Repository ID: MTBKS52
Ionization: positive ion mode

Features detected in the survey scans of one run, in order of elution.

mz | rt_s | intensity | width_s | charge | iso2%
603.404 | 1055 | 1.2e1 | 4 | - | -
656.628 | 1056 | 2.6e1 | 4 | - | -
677.684 | 1056 | 2.2e1 | 10 | - | -
558.491 | 1056 | 1.8e1 | 8 | - | -
506.477 | 1056 | 1.8e1 | 5 | - | -
525.515 | 1056 | 1.3e1 | 6 | - | -
580.586 | 1057 | 5.1e1 | 4 | - | -
538.533 | 1057 | 4.6e1 | 21 | - | -
630.593 | 1057 | 3.9e1 | 6 | - | -
462.857 | 1057 | 2.4e1 | 5 | - | -
841.805 | 1057 | 1.9e1 | 9 | - | -
646.630 | 1057 | 4.3e1 | 3 | 1 | -
530.840 | 1057 | 3.1e1 | 8 | - | -
551.532 | 1057 | 2.3e1 | 8 | - | -
413.271 | 1058 | 4.7e1 | 14 | - | -
633.608 | 1058 | 3.0e1 | 4 | - | -
703.855 | 1058 | 1.7e1 | 3 | - | -
734.806 | 1058 | 4.2e1 | 5 | - | -
781.177 | 1058 | 4.1e1 | 2 | - | -
702.690 | 1058 | 3.0e1 | 12 | - | -
512.522 | 1058 | 1.7e1 | 5 | - | -
716.702 | 1058 | 1.4e1 | 5 | - | -
594.590 | 1059 | 5.3e1 | 3 | - | -
605.903 | 1059 | 5.2e1 | 4 | - | -
870.787 | 1059 | 4.9e1 | 9 | - | -
469.100 | 1059 | 3.4e1 | 2 | - | -
771.850 | 1059 | 2.8e1 | 3 | - | -
1022.657 | 1059 | 4.8e1 | 11 | - | -
1013.832 | 1059 | 4.7e1 | 12 | - | -
870.769 | 1059 | 4.3e1 | 6 | - | -
909.795 | 1059 | 3.4e1 | 5 | - | -
583.594 | 1059 | 2.6e1 | 5 | - | -
719.527 | 1059 | 1.4e1 | 4 | - | -
643.592 | 1059 | 1.1e1 | 4 | - | -
734.791 | 1060 | 4.8e1 | 9 | - | -
1210.721 | 1060 | 3.2e1 | 5 | - | -
574.538 | 1060 | 2.9e1 | 4 | - | -
1450.729 | 1060 | 2.3e1 | 5 | - | -
907.823 | 1060 | 2.1e1 | 7 | - | -
197.976 | 1060 | 1.9e1 | 6 | - | -
242.923 | 1060 | 1.7e1 | 5 | - | -
938.769 | 1060 | 4.9e1 | 8 | - | -
1074.748 | 1060 | 3.7e1 | 6 | - | -
607.606 | 1060 | 2.9e1 | 4 | - | -
1414.689 | 1060 | 2.6e1 | 10 | - | -
579.578 | 1060 | 2.6e1 | 5 | - | -
1686.641 | 1060 | 1.4e1 | 4 | - | -
441.302 | 1061 | 4.4e1 | 7 | - | -
1006.765 | 1061 | 4.3e1 | 9 | - | -
1221.743 | 1061 | 4.2e1 | 9 | - | -
1346.693 | 1061 | 2.8e1 | 10 | - | -
1482.660 | 1061 | 2.1e1 | 6 | - | -
1550.678 | 1061 | 1.9e1 | 6 | - | -
1654.696 | 1061 | 1.9e1 | 4 | - | -
659.635 | 1061 | 1.7e1 | 5 | - | -
1144.747 | 1061 | 1.7e1 | 5 | - | -
1618.678 | 1061 | 1.6e1 | 4 | - | -
810.856 | 1061 | 1.6e1 | 6 | - | -
1076.759 | 1061 | 1.6e1 | 4 | - | -
877.852 | 1061 | 5.1e1 | 11 | - | -
1246.765 | 1061 | 4.1e1 | 8 | - | -
666.816 | 1061 | 3.9e1 | 5 | - | -
1210.730 | 1061 | 3.3e1 | 8 | - | -
676.673 | 1061 | 3.3e1 | 10 | - | -
1382.723 | 1061 | 3.0e1 | 5 | - | -
577.562 | 1061 | 2.5e1 | 4 | - | -
1038.695 | 1061 | 1.9e1 | 5 | - | -
670.629 | 1061 | 1.8e1 | 9 | - | -
532.482 | 1061 | 1.6e1 | 6 | - | -
908.820 | 1061 | 1.1e1 | 3 | - | -
1314.742 | 1062 | 3.9e1 | 7 | - | -
1142.734 | 1062 | 3.4e1 | 4 | - | -
703.857 | 1062 | 2.5e1 | 4 | - | -
526.547 | 1062 | 2.3e1 | 3 | - | -
651.661 | 1062 | 2.2e1 | 7 | - | -
871.781 | 1062 | 2.0e1 | 9 | - | -
684.647 | 1062 | 1.8e1 | 8 | - | -
802.799 | 1062 | 5.5e1 | 5 | 1 | -
1217.766 | 1062 | 3.8e1 | 7 | - | -
413.264 | 1062 | 3.3e1 | 8 | - | -
605.580 | 1062 | 2.7e1 | 10 | - | -
839.851 | 1062 | 2.6e1 | 4 | - | -
663.653 | 1062 | 2.5e1 | 9 | - | -
229.140 | 1062 | 2.2e1 | 4 | - | -
618.592 | 1063 | 4.9e1 | 8 | - | -
630.598 | 1063 | 3.7e1 | 2 | - | -
1215.759 | 1063 | 2.8e1 | 4 | - | -
597.607 | 1063 | 2.5e1 | 5 | - | -
675.670 | 1063 | 2.2e1 | 4 | - | -
584.615 | 1063 | 2.1e1 | 9 | - | -
549.521 | 1063 | 2.0e1 | 5 | - | -
544.475 | 1063 | 1.7e1 | 4 | - | -
561.529 | 1063 | 1.6e1 | 12 | - | -
1152.766 | 1063 | 1.3e1 | 4 | - | -
537.918 | 1063 | 5.1e1 | 5 | - | -
674.654 | 1063 | 3.3e1 | 5 | - | -
1149.789 | 1063 | 2.9e1 | 11 | - | -
631.604 | 1063 | 2.7e1 | 7 | - | -
338.346 | 1063 | 2.4e1 | 2 | - | -
772.850 | 1063 | 2.2e1 | 4 | - | -
745.605 | 1063 | 2.1e1 | 6 | - | -
780.869 | 1063 | 2.0e1 | 5 | - | -
583.612 | 1063 | 1.9e1 | 5 | - | -
1385.700 | 1063 | 1.8e1 | 5 | - | -
740.846 | 1063 | 1.6e1 | 5 | - | -
1657.643 | 1063 | 1.5e1 | 6 | - | -
508.485 | 1064 | 3.2e1 | 7 | - | -
623.634 | 1064 | 2.9e1 | 9 | - | -
672.642 | 1064 | 2.8e1 | 7 | - | -
1045.762 | 1064 | 2.6e1 | 5 | - | -
572.526 | 1064 | 2.4e1 | 6 | - | -
294.945 | 1064 | 2.4e1 | 8 | - | -
771.858 | 1064 | 2.2e1 | 5 | - | -
555.565 | 1064 | 2.2e1 | 6 | - | -
975.802 | 1064 | 2.0e1 | 4 | - | -
576.550 | 1064 | 4.6e1 | 19 | - | -
568.577 | 1064 | 3.9e1 | 7 | - | -
534.499 | 1064 | 2.9e1 | 5 | - | -
645.623 | 1064 | 2.3e1 | 6 | - | -
611.624 | 1064 | 2.2e1 | 5 | - | -
326.877 | 1064 | 2.2e1 | 4 | - | -
600.556 | 1064 | 2.1e1 | 5 | - | -
686.671 | 1064 | 2.0e1 | 4 | - | -
446.892 | 1064 | 1.7e1 | 4 | - | -
590.571 | 1065 | 5.3e1 | 8 | - | -
1074.736 | 1065 | 3.7e1 | 6 | - | -
524.513 | 1065 | 3.5e1 | 5 | - | -
616.577 | 1065 | 3.4e1 | 7 | - | -
588.551 | 1065 | 3.4e1 | 2 | - | -
1222.764 | 1065 | 3.4e1 | 14 | - | -
574.527 | 1065 | 2.9e1 | 7 | - | -
530.847 | 1065 | 2.5e1 | 3 | - | -
431.922 | 1065 | 2.4e1 | 5 | - | -
498.508 | 1065 | 1.5e1 | 5 | - | -
718.848 | 1065 | 1.3e1 | 6 | - | -
401.938 | 1065 | 5.5e1 | 13 | - | -
646.626 | 1065 | 5.1e1 | 7 | - | -
604.576 | 1065 | 5.0e1 | 3 | - | -
624.645 | 1065 | 4.1e1 | 7 | - | -
664.673 | 1065 | 3.7e1 | 8 | - | -
567.569 | 1065 | 3.4e1 | 6 | - | -
676.689 | 1065 | 3.3e1 | 5 | - | -
614.570 | 1065 | 2.9e1 | 3 | - | -
512.526 | 1065 | 2.6e1 | 5 | - | -
197.976 | 1065 | 2.5e1 | 4 | - | -
1181.764 | 1065 | 2.3e1 | 4 | - | -
678.706 | 1065 | 2.2e1 | 6 | - | -
704.697 | 1065 | 2.0e1 | 3 | - | -
720.752 | 1065 | 1.6e1 | 6 | - | -
618.600 | 1066 | 5.0e1 | 7 | - | -
590.562 | 1066 | 4.5e1 | 4 | - | -
591.564 | 1066 | 3.3e1 | 8 | - | -
1081.800 | 1066 | 2.8e1 | 3 | - | -
526.526 | 1066 | 2.8e1 | 3 | - | -
565.556 | 1066 | 2.8e1 | 5 | - | -
631.604 | 1066 | 2.7e1 | 7 | - | -
619.594 | 1066 | 2.6e1 | 7 | - | -
522.499 | 1066 | 2.5e1 | 3 | - | -
841.788 | 1066 | 2.4e1 | 5 | - | -
810.872 | 1066 | 1.5e1 | 3 | - | -
610.625 | 1066 | 5.3e1 | 10 | - | -
632.605 | 1066 | 5.2e1 | 3 | - | -
578.571 | 1066 | 5.1e1 | 5 | - | -
129.989 | 1066 | 4.5e1 | 3 | - | -
548.518 | 1066 | 3.3e1 | 8 | - | -
621.607 | 1066 | 3.1e1 | 5 | - | -
609.614 | 1066 | 3.0e1 | 8 | - | -
635.625 | 1066 | 3.0e1 | 4 | - | -
690.689 | 1066 | 2.9e1 | 5 | - | -
648.635 | 1067 | 4.4e1 | 4 | - | -
822.970 | 1067 | 2.1e1 | 6 | - | -
569.573 | 1067 | 1.6e1 | 3 | - | -
441.295 | 1067 | 3.2e1 | 5 | - | -
249.917 | 1069 | 3.5e1 | 6 | - | -
649.644 | 1069 | 2.5e1 | 5 | - | -
102.508 | 1069 | 5.0e1 | 2 | - | -
178.993 | 1070 | 4.4e1 | 5 | - | -
137.967 | 1070 | 4.4e1 | 5 | - | -
475.727 | 1070 | 4.4e1 | 3 | - | -
124.959 | 1070 | 3.3e1 | 8 | - | -
488.738 | 1070 | 3.3e1 | 4 | - | -
158.006 | 1070 | 2.4e1 | 4 | - | -
523.698 | 1071 | 1.9e1 | 5 | - | -
155.974 | 1071 | 2.7e1 | 3 | - | -
479.717 | 1071 | 2.2e1 | 6 | - | -
126.970 | 1072 | 4.5e1 | 3 | - | -
314.818 | 1073 | 3.8e1 | 4 | - | -
446.720 | 1073 | 3.8e1 | 5 | - | -
284.908 | 1073 | 3.8e1 | 4 | - | -
133.928 | 1073 | 3.0e1 | 3 | - | -
212.883 | 1073 | 2.5e1 | 4 | - | -
131.930 | 1074 | 4.7e1 | 4 | - | -
217.863 | 1074 | 4.2e1 | 4 | - | -
458.736 | 1074 | 3.3e1 | 4 | - | -
456.750 | 1074 | 2.1e1 | 4 | - | -
131.934 | 1074 | 3.4e1 | 8 | - | -
709.543 | 1074 | 1.1e1 | 4 | - | -
359.808 | 1075 | 2.1e1 | 6 | - | -
260.885 | 1075 | 2.6e1 | 4 | - | -
137.992 | 1075 | 1.7e1 | 4 | - | -
